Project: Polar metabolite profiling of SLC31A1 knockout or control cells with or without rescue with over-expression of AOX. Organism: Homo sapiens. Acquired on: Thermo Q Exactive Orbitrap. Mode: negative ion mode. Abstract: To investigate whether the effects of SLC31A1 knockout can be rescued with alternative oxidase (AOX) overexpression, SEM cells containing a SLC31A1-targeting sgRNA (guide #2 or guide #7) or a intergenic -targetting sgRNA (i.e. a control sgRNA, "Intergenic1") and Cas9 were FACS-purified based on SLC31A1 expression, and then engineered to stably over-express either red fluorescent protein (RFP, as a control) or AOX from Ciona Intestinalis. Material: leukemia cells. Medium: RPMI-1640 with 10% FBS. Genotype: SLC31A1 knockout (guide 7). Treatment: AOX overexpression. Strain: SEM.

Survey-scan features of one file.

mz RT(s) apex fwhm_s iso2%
94.981 16 2.5e6 11 -
94.981 25 2.6e6 7 -
94.981 29 2.7e6 19 -
94.981 59 2.6e6 7 -
94.981 76 2.8e6 19 -
94.981 89 2.9e6 6 -
885.557 90 2.8e6 11 26
283.265 93 5.7e6 10 3
422.997 93 1.1e8 10 -
379.007 93 1.0e8 9 8
226.018 93 3.6e7 9 4
333.014 93 1.3e7 9 16
306.986 93 9.5e6 9 -
424.992 93 9.2e6 9 2
847.008 93 6.4e6 7 24
350.976 93 5.8e6 9 -
242.013 93 5.5e6 10 -
332.006 93 2.2e6 9 -
153.997 94 2.6e7 13 4
424.000 94 2.1e7 10 -
255.233 94 7.5e6 9 -
152.989 94 2.2e6 12 -
374.246 96 2.2e6 9 -
293.176 97 1.8e6 12 -
820.576 99 1.7e6 31 -
547.963 112 2.4e6 18 38
94.981 127 3.1e6 45 -
346.051 127 1.9e6 22 4
646.988 132 3.2e6 20 15
147.020 132 2.0e6 7 -
155.986 135 4.9e6 15 -
135.056 138 8.7e7 9 -
237.052 138 4.7e6 8 -
461.041 139 2.2e6 12 5
165.067 139 5.4e6 27 -
121.041 139 2.2e6 35 -
170.002 150 4.8e6 17 -
138.020 151 2.2e6 6 -
171.999 151 1.7e6 15 -
178.992 157 6.7e7 78 -
193.008 157 1.6e7 187 -
148.994 159 5.7e7 81 -
222.982 159 1.5e7 54 -
446.972 159 1.5e7 44 9
150.002 159 5.7e6 78 -
179.996 159 5.3e6 73 -
147.020 159 3.1e6 75 -
180.988 159 3.0e6 72 -
138.020 159 2.3e6 8 -
161.990 159 2.1e6 73 -
120.999 160 1.6e7 69 -
164.989 160 3.4e6 193 -
122.007 160 3.3e6 70 -
150.990 160 2.7e6 38 -
194.011 160 1.6e6 106 -
94.981 171 3.3e6 33 -
410.961 172 4.1e6 22 -
424.000 172 2.5e6 20 -
380.010 172 1.9e6 21 -
126.968 178 4.0e6 6 -
122.991 178 3.4e6 6 -
94.981 180 3.3e6 35 -
170.010 180 1.8e6 21 -
124.994 181 1.7e6 7 -
458.910 184 1.3e7 30 16
427.941 187 2.3e7 32 -
428.933 187 1.8e7 29 -
126.968 187 8.6e6 9 -
365.976 187 4.1e6 28 10
124.994 189 3.5e6 9 -
426.938 191 1.4e8 37 -
122.991 195 1.4e7 15 -
382.948 195 2.9e6 46 -
110.991 196 6.0e6 15 -
186.957 196 5.6e6 57 -
139.989 196 2.3e6 6 -
184.961 198 6.0e7 62 -
126.968 198 1.1e7 51 -
292.965 198 8.7e6 52 -
338.958 198 7.5e6 34 -
429.936 198 3.1e6 26 -
823.917 198 1.6e6 21 -
228.951 199 8.5e6 41 -
101.024 199 2.4e6 12 -
129.019 200 1.7e7 13 -
124.994 200 5.6e6 12 -
111.009 200 2.4e6 18 -
398.958 202 1.8e6 4 -
99.009 203 1.9e6 10 -
106.996 203 1.9e6 7 -
122.991 205 2.8e7 7 -
154.963 205 2.6e7 62 -
153.993 205 5.7e6 18 -
258.977 205 2.8e6 10 -
822.915 208 4.7e6 54 -
394.931 208 2.7e6 7 -
394.897 209 1.9e6 6 -
155.967 209 2.1e6 56 -
153.993 214 8.5e6 9 -
94.996 214 2.8e6 15 -
